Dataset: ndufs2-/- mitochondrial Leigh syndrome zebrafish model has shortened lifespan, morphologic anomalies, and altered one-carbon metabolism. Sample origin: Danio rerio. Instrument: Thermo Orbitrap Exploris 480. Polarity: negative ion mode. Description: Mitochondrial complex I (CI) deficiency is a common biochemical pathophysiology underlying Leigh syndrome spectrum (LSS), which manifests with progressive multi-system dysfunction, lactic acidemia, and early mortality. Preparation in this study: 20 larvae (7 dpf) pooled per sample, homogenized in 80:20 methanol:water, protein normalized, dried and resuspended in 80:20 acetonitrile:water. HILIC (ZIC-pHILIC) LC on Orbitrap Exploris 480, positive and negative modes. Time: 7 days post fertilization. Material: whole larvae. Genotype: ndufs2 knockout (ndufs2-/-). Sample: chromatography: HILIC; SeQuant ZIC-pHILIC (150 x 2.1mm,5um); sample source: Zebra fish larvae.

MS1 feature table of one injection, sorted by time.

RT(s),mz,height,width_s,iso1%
459,307.031,1.5e6,7,-
459,755.138,3.7e5,7,-
459,402.074,2.7e5,9,-
459,1126.126,2.6e5,6,-
461,125.007,2.0e6,9,-
461,501.049,1.4e6,6,-
461,98.967,1.3e6,30,-
461,999.112,1.1e6,7,31
461,248.060,9.3e5,10,-
461,751.079,8.6e5,6,-
461,1124.127,8.1e5,6,-
461,433.114,7.9e5,10,-
461,125.005,7.6e5,10,-
461,505.108,6.7e5,7,-
461,294.084,6.0e5,9,-
461,521.034,5.9e5,11,-
461,173.082,5.7e5,10,-
461,250.022,4.6e5,6,-
461,305.082,4.5e5,7,-
461,524.171,4.2e5,7,-
461,880.152,4.2e5,6,-
461,197.940,3.1e5,10,-
461,1005.168,2.4e5,6,-
461,1130.183,1.9e5,6,-
461,185.057,1.4e5,9,-
461,173.119,1.3e5,53,-
462,286.979,1.8e6,14,-
462,117.020,9.6e5,87,-
462,771.065,5.5e5,7,-
462,388.086,4.2e5,7,-
462,896.080,3.3e5,9,-
462,250.020,3.2e5,10,-
463,263.071,2.2e6,10,11
463,406.105,6.9e5,7,-
463,1060.550,2.4e5,13,-
463,158.083,2.2e5,21,-
463,211.002,2.0e5,7,-
463,227.166,1.5e5,26,-
465,109.041,1.5e6,6,-
465,466.125,1.3e6,10,16
